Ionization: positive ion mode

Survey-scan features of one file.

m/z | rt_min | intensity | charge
326.875 | 16.81 | 2.0e1 | -
539.525 | 16.82 | 3.9e1 | -
498.499 | 16.82 | 3.3e1 | -
484.469 | 16.82 | 2.6e1 | -
111.016 | 16.82 | 1.3e1 | -
658.616 | 16.83 | 7.4e1 | -
686.641 | 16.83 | 6.1e1 | -
508.478 | 16.83 | 4.8e1 | -
639.534 | 16.83 | 2.5e1 | -
756.712 | 16.83 | 2.0e1 | -
795.573 | 16.83 | 1.6e1 | -
645.606 | 16.84 | 5.0e1 | -
546.497 | 16.84 | 4.5e1 | -
715.681 | 16.84 | 2.3e1 | -
186.148 | 16.84 | 2.3e1 | -
674.651 | 16.84 | 6.7e1 | -
577.532 | 16.84 | 6.0e1 | -
560.503 | 16.84 | 4.8e1 | -
643.574 | 16.84 | 4.6e1 | -
547.482 | 16.84 | 3.4e1 | -
503.444 | 16.84 | 1.1e1 | -
548.510 | 16.85 | 7.1e1 | -
706.702 | 16.85 | 5.5e1 | -
600.542 | 16.85 | 5.0e1 | -
691.668 | 16.85 | 5.0e1 | -
561.502 | 16.85 | 4.4e1 | -
693.691 | 16.85 | 2.8e1 | -
752.693 | 16.85 | 1.7e1 | -
107.964 | 16.85 | 1.1e1 | -
588.539 | 16.86 | 7.2e1 | -
602.550 | 16.86 | 6.9e1 | -
688.661 | 16.86 | 6.0e1 | -
597.600 | 16.86 | 4.8e1 | -
510.496 | 16.86 | 4.7e1 | -
520.484 | 16.86 | 4.5e1 | -
732.704 | 16.86 | 4.1e1 | -
518.454 | 16.86 | 2.9e1 | -
681.694 | 16.86 | 2.8e1 | -
103.955 | 16.86 | 2.1e1 | -
763.526 | 16.86 | 1.8e1 | -
569.444 | 16.86 | 1.5e1 | -
663.654 | 16.87 | 5.7e1 | -
698.647 | 16.87 | 4.5e1 | -
640.568 | 16.87 | 4.3e1 | -
687.643 | 16.87 | 4.2e1 | -
671.608 | 16.87 | 4.1e1 | -
657.599 | 16.87 | 3.8e1 | -
697.622 | 16.87 | 3.4e1 | -
730.705 | 16.87 | 3.1e1 | -
585.499 | 16.87 | 2.9e1 | -
519.451 | 16.87 | 2.6e1 | -
575.406 | 16.87 | 2.2e1 | -
540.538 | 16.88 | 6.6e1 | -
661.635 | 16.88 | 5.3e1 | -
601.528 | 16.88 | 4.6e1 | -
572.500 | 16.88 | 3.3e1 | -
143.066 | 16.88 | 2.7e1 | -
484.476 | 16.88 | 2.7e1 | -
651.858 | 16.88 | 1.1e1 | -
595.580 | 16.89 | 7.3e1 | -
371.310 | 16.89 | 4.1e1 | -
705.705 | 16.89 | 2.4e1 | -
645.585 | 16.90 | 4.8e1 | -
535.489 | 16.90 | 3.9e1 | -
716.690 | 16.90 | 3.8e1 | -
494.460 | 16.90 | 3.5e1 | -
679.563 | 16.90 | 2.9e1 | -
742.712 | 16.90 | 2.4e1 | -
673.861 | 16.90 | 2.3e1 | -
454.434 | 16.90 | 1.6e1 | -
676.659 | 16.90 | 6.7e1 | -
617.572 | 16.90 | 5.3e1 | -
689.663 | 16.90 | 4.2e1 | -
525.509 | 16.90 | 3.7e1 | -
531.384 | 16.90 | 3.1e1 | -
543.113 | 16.90 | 2.6e1 | -
509.472 | 16.90 | 2.4e1 | -
407.336 | 16.90 | 1.9e1 | -
468.450 | 16.90 | 1.5e1 | -
115.085 | 16.91 | 6.9e1 | -
541.115 | 16.91 | 6.6e1 | -
526.519 | 16.91 | 5.8e1 | -
520.473 | 16.91 | 4.9e1 | -
399.297 | 16.91 | 2.0e1 | -
603.550 | 16.92 | 5.0e1 | -
549.501 | 16.92 | 4.8e1 | -
938.735 | 16.92 | 1.8e1 | -
551.176 | 16.92 | 1.6e1 | -
485.485 | 16.92 | 1.5e1 | -
560.501 | 16.93 | 5.7e1 | -
651.652 | 16.93 | 5.0e1 | -
647.621 | 16.93 | 5.0e1 | -
559.498 | 16.93 | 3.3e1 | -
443.330 | 16.93 | 2.9e1 | -
521.476 | 16.93 | 2.7e1 | -
478.432 | 16.93 | 1.9e1 | -
514.410 | 16.93 | 1.0e1 | -
540.542 | 16.94 | 7.5e1 | -
605.573 | 16.94 | 6.8e1 | -
575.514 | 16.94 | 5.4e1 | -
611.608 | 16.94 | 3.7e1 | -
469.918 | 16.94 | 3.4e1 | -
399.311 | 16.94 | 2.6e1 | -
495.454 | 16.94 | 1.8e1 | -
574.526 | 16.95 | 6.4e1 | -
686.645 | 16.95 | 6.2e1 | -
522.491 | 16.95 | 6.1e1 | -
551.529 | 16.95 | 5.5e1 | -
728.703 | 16.95 | 3.6e1 | -
545.477 | 16.95 | 2.9e1 | -
653.640 | 16.95 | 2.7e1 | -
619.424 | 16.95 | 2.5e1 | -
543.451 | 16.95 | 2.1e1 | -
297.241 | 16.95 | 1.1e1 | -
436.317 | 16.95 | 1.0e1 | -
702.672 | 16.95 | 5.8e1 | -
570.467 | 16.95 | 3.3e1 | -
514.528 | 16.95 | 2.5e1 | -
472.477 | 16.95 | 1.5e1 | -
690.676 | 16.96 | 6.6e1 | -
645.593 | 16.96 | 6.0e1 | -
714.671 | 16.96 | 3.7e1 | -
579.553 | 16.97 | 7.3e1 | -
591.546 | 16.97 | 5.9e1 | -
668.613 | 16.97 | 4.7e1 | -
599.512 | 16.97 | 4.6e1 | -
537.519 | 16.97 | 4.3e1 | -
634.874 | 16.97 | 3.9e1 | -
712.654 | 16.97 | 3.5e1 | -
525.503 | 16.97 | 3.5e1 | -
530.454 | 16.97 | 3.0e1 | -
470.463 | 16.97 | 2.4e1 | -
362.925 | 16.98 | 6.1e1 | -
614.542 | 16.98 | 5.7e1 | -
571.480 | 16.98 | 3.5e1 | -
598.528 | 16.98 | 3.5e1 | -
504.448 | 16.98 | 2.4e1 | -
498.894 | 16.99 | 5.0e1 | -
684.625 | 16.99 | 4.7e1 | -
657.606 | 16.99 | 4.7e1 | -
627.566 | 16.99 | 3.5e1 | -
740.709 | 16.99 | 2.4e1 | -
447.908 | 16.99 | 1.8e1 | -
671.605 | 17.00 | 3.8e1 | -
514.515 | 17.00 | 2.4e1 | -
510.488 | 17.01 | 4.9e1 | -
770.833 | 17.01 | 3.0e1 | -
605.896 | 17.01 | 2.4e1 | -
519.446 | 17.01 | 2.2e1 | -
555.450 | 17.01 | 1.8e1 | -
303.303 | 17.01 | 3.7e1 | -
361.325 | 17.01 | 2.9e1 | -
146.977 | 17.01 | 2.7e1 | -
698.654 | 17.02 | 5.9e1 | -
284.182 | 17.02 | 3.0e1 | -
267.176 | 17.02 | 2.3e1 | -
193.151 | 17.02 | 2.2e1 | -
733.730 | 17.02 | 1.8e1 | -
362.929 | 17.03 | 6.3e1 | -
569.574 | 17.03 | 5.8e1 | -
421.327 | 17.03 | 1.9e1 | -
670.603 | 17.04 | 6.3e1 | -
712.676 | 17.04 | 3.9e1 | -
449.354 | 17.04 | 1.8e1 | -
696.637 | 17.05 | 5.2e1 | -
583.587 | 17.05 | 4.6e1 | -
555.561 | 17.05 | 3.5e1 | -
468.446 | 17.05 | 2.1e1 | -
739.680 | 17.05 | 1.6e1 | -
657.584 | 17.06 | 5.0e1 | -
570.583 | 17.06 | 5.0e1 | -
551.529 | 17.06 | 4.8e1 | -
518.456 | 17.06 | 3.1e1 | -
243.940 | 17.06 | 2.2e1 | -
688.672 | 17.06 | 7.3e1 | -
605.564 | 17.06 | 7.3e1 | -
614.553 | 17.06 | 6.7e1 | -
645.594 | 17.06 | 5.8e1 | -
639.639 | 17.06 | 4.4e1 | -
523.488 | 17.06 | 3.5e1 | -
545.461 | 17.06 | 3.3e1 | -
484.483 | 17.06 | 3.2e1 | -
792.716 | 17.06 | 1.4e1 | -
690.679 | 17.07 | 7.3e1 | -
589.533 | 17.07 | 6.9e1 | -
702.669 | 17.07 | 6.8e1 | -
682.620 | 17.07 | 4.3e1 | -
542.558 | 17.07 | 4.2e1 | -
838.836 | 17.07 | 3.2e1 | -
513.511 | 17.07 | 2.4e1 | -
107.964 | 17.07 | 1.9e1 | -
462.853 | 17.07 | 1.5e1 | -
534.496 | 17.08 | 7.2e1 | -
575.526 | 17.08 | 6.0e1 | -
553.532 | 17.08 | 5.7e1 | -
587.530 | 17.08 | 5.1e1 | -
506.463 | 17.08 | 4.8e1 | -
754.711 | 17.08 | 3.0e1 | -
486.491 | 17.08 | 2.2e1 | -
645.605 | 17.09 | 6.6e1 | -
702.862 | 17.09 | 4.4e1 | -
726.678 | 17.09 | 4.0e1 | -
703.691 | 17.09 | 3.3e1 | -
641.555 | 17.09 | 3.0e1 | -
519.458 | 17.09 | 2.9e1 | -
391.277 | 17.09 | 2.5e1 | -
470.454 | 17.09 | 2.2e1 | -
508.480 | 17.10 | 6.3e1 | -
643.579 | 17.10 | 6.1e1 | -
629.564 | 17.10 | 6.1e1 | -
546.503 | 17.10 | 5.8e1 | -
720.690 | 17.10 | 5.6e1 | -
598.602 | 17.10 | 5.4e1 | -
736.726 | 17.10 | 4.2e1 | -
770.839 | 17.10 | 3.9e1 | -
570.466 | 17.10 | 2.6e1 | -
569.454 | 17.10 | 2.5e1 | -
472.479 | 17.10 | 1.7e1 | -
601.537 | 17.11 | 6.6e1 | -
716.688 | 17.11 | 6.4e1 | -
599.533 | 17.11 | 5.4e1 | -
728.694 | 17.11 | 5.2e1 | -
701.650 | 17.11 | 4.3e1 | -
712.664 | 17.11 | 4.0e1 | -
482.455 | 17.11 | 3.7e1 | -
514.529 | 17.11 | 3.3e1 | -
545.469 | 17.11 | 3.0e1 | -
103.954 | 17.11 | 2.4e1 | -
721.604 | 17.11 | 2.4e1 | -
1110.779 | 17.11 | 1.7e1 | -
136.021 | 17.11 | 1.4e1 | -
526.527 | 17.12 | 7.5e1 | -
589.541 | 17.12 | 6.2e1 | -
600.539 | 17.12 | 5.7e1 | -
669.606 | 17.12 | 5.3e1 | -
586.525 | 17.12 | 5.3e1 | -
713.650 | 17.12 | 3.8e1 | -
719.703 | 17.12 | 3.4e1 | -
492.449 | 17.12 | 3.1e1 | -
877.823 | 17.12 | 2.2e1 | -
517.437 | 17.12 | 2.2e1 | -
575.511 | 17.12 | 6.9e1 | -
671.609 | 17.12 | 5.3e1 | -
569.567 | 17.12 | 5.0e1 | -
469.920 | 17.12 | 4.2e1 | -
146.980 | 17.12 | 4.1e1 | -
466.430 | 17.12 | 2.3e1 | -
619.422 | 17.12 | 2.2e1 | -
563.525 | 17.13 | 7.1e1 | -
520.482 | 17.13 | 6.1e1 | -
555.564 | 17.13 | 4.7e1 | -
544.473 | 17.13 | 4.3e1 | -
906.819 | 17.13 | 2.8e1 | -
341.270 | 17.13 | 2.3e1 | -
385.293 | 17.13 | 2.2e1 | -
615.558 | 17.14 | 6.2e1 | -
714.680 | 17.14 | 6.0e1 | -
683.613 | 17.14 | 5.0e1 | -
547.487 | 17.14 | 4.5e1 | -
707.697 | 17.14 | 4.3e1 | -
511.495 | 17.14 | 3.2e1 | -
516.452 | 17.14 | 2.0e1 | -
634.870 | 17.15 | 5.2e1 | -
508.489 | 17.15 | 4.9e1 | -
535.493 | 17.15 | 4.7e1 | -
571.473 | 17.15 | 3.2e1 | -
742.502 | 17.15 | 2.5e1 | -
454.427 | 17.15 | 1.3e1 | -
686.648 | 17.16 | 7.6e1 | -
551.528 | 17.16 | 6.4e1 | -
700.657 | 17.16 | 6.1e1 | -
532.475 | 17.16 | 4.7e1 | -
584.599 | 17.16 | 4.6e1 | -
710.653 | 17.16 | 4.6e1 | -
186.149 | 17.16 | 2.9e1 | -
429.306 | 17.16 | 2.4e1 | -
1006.745 | 17.16 | 2.3e1 | -
326.874 | 17.16 | 2.1e1 | -
702.848 | 17.17 | 6.7e1 | -
539.530 | 17.17 | 6.0e1 | -
583.597 | 17.17 | 5.6e1 | -
157.081 | 17.17 | 5.0e1 | -
681.593 | 17.17 | 4.5e1 | -
573.500 | 17.17 | 4.4e1 | -
487.367 | 17.17 | 4.1e1 | -
762.744 | 17.17 | 3.6e1 | -
598.823 | 17.17 | 1.4e1 | -
645.596 | 17.17 | 7.4e1 | -
642.577 | 17.17 | 7.1e1 | -
673.636 | 17.17 | 6.3e1 | -
539.524 | 17.17 | 5.9e1 | -
685.630 | 17.17 | 5.0e1 | -
669.594 | 17.17 | 4.3e1 | -
802.781 | 17.17 | 4.2e1 | -
482.462 | 17.17 | 3.9e1 | -
721.714 | 17.17 | 3.8e1 | -
170.096 | 17.17 | 1.7e1 | -
567.557 | 17.18 | 7.3e1 | -
572.511 | 17.18 | 5.4e1 | -
671.601 | 17.18 | 5.3e1 | -
744.716 | 17.18 | 4.0e1 | -
575.401 | 17.18 | 2.8e1 | -
617.564 | 17.19 | 7.6e1 | -
654.594 | 17.19 | 7.0e1 | -
563.529 | 17.19 | 6.5e1 | -
510.497 | 17.19 | 6.3e1 | -
556.549 | 17.19 | 6.0e1 | -
406.328 | 17.19 | 5.1e1 | -
587.518 | 17.19 | 4.5e1 | -
419.318 | 17.19 | 1.9e1 | -
589.535 | 17.20 | 7.4e1 | -
628.571 | 17.20 | 6.9e1 | -
577.545 | 17.20 | 6.8e1 | -
770.835 | 17.20 | 6.0e1 | -
496.469 | 17.20 | 5.0e1 | -
523.491 | 17.20 | 4.1e1 | -
545.464 | 17.20 | 3.5e1 | -
809.841 | 17.20 | 2.0e1 | -
1074.721 | 17.20 | 1.4e1 | -
663.644 | 17.21 | 7.2e1 | -
673.618 | 17.21 | 6.8e1 | -
597.615 | 17.21 | 6.3e1 | -
600.543 | 17.21 | 6.0e1 | -
698.643 | 17.21 | 5.8e1 | 1
718.704 | 17.21 | 5.6e1 | -
512.513 | 17.21 | 5.5e1 | -
561.508 | 17.21 | 5.5e1 | -
655.588 | 17.21 | 4.8e1 | -
570.584 | 17.21 | 4.3e1 | -
773.795 | 17.21 | 2.9e1 | -
603.544 | 17.22 | 6.9e1 | -
697.655 | 17.22 | 4.7e1 | -
694.707 | 17.22 | 4.5e1 | -
938.764 | 17.22 | 3.3e1 | -
657.595 | 17.23 | 6.0e1 | -
549.507 | 17.23 | 5.7e1 | -
559.488 | 17.23 | 4.1e1 | -
685.646 | 17.23 | 3.3e1 | -
447.903 | 17.23 | 2.7e1 | -
768.721 | 17.23 | 2.7e1 | -
143.066 | 17.23 | 2.0e1 | -
103.952 | 17.23 | 1.8e1 | -
642.587 | 17.23 | 6.7e1 | -
601.529 | 17.23 | 5.6e1 | -
518.465 | 17.23 | 3.8e1 | -
441.292 | 17.23 | 3.5e1 | -
566.886 | 17.24 | 6.3e1 | -
737.549 | 17.24 | 5.5e1 | -
157.083 | 17.24 | 5.2e1 | -
1084.761 | 17.24 | 4.1e1 | -
496.477 | 17.24 | 3.8e1 | -
706.483 | 17.24 | 2.8e1 | -
613.631 | 17.24 | 2.2e1 | -
747.519 | 17.25 | 7.1e1 | -
634.875 | 17.25 | 6.4e1 | -
399.317 | 17.25 | 5.3e1 | -
687.650 | 17.25 | 5.1e1 | -
724.658 | 17.25 | 3.8e1 | -
713.647 | 17.25 | 3.4e1 | -
707.497 | 17.25 | 3.2e1 | -
673.872 | 17.25 | 2.7e1 | -
680.478 | 17.26 | 7.5e1 | -
659.616 | 17.26 | 6.4e1 | -
701.403 | 17.26 | 6.1e1 | -
777.522 | 17.26 | 4.8e1 | -
701.647 | 17.26 | 4.7e1 | -
619.435 | 17.26 | 3.7e1 | -
697.489 | 17.26 | 2.6e1 | -
633.607 | 17.27 | 7.4e1 | -
534.491 | 17.27 | 7.3e1 | -
645.606 | 17.27 | 6.7e1 | -
600.536 | 17.27 | 6.2e1 | -
655.593 | 17.27 | 5.7e1 | -
702.853 | 17.27 | 5.0e1 | -
443.328 | 17.27 | 4.7e1 | -
1083.767 | 17.27 | 4.4e1 | -
521.475 | 17.27 | 4.2e1 | -
243.939 | 17.27 | 1.7e1 | -
102.124 | 17.27 | 1.3e1 | -
362.922 | 17.28 | 7.4e1 | -
551.524 | 17.28 | 6.5e1 | -
1347.868 | 17.28 | 5.2e1 | 1
487.355 | 17.28 | 4.5e1 | -
726.667 | 17.28 | 3.7e1 | -
613.525 | 17.28 | 3.4e1 | -
754.418 | 17.28 | 3.2e1 | -
733.746 | 17.28 | 2.8e1 | -
605.890 | 17.28 | 2.8e1 | -
589.545 | 17.28 | 7.5e1 | -
665.468 | 17.28 | 7.2e1 | -
617.578 | 17.28 | 6.5e1 | -
731.477 | 17.28 | 4.1e1 | -
819.526 | 17.28 | 2.5e1 | -
642.593 | 17.29 | 6.4e1 | -
643.588 | 17.29 | 5.5e1 | -
625.634 | 17.29 | 5.4e1 | -
532.471 | 17.29 | 4.7e1 | -
870.777 | 17.29 | 3.2e1 | -
841.794 | 17.29 | 2.7e1 | -
797.713 | 17.29 | 1.9e1 | -
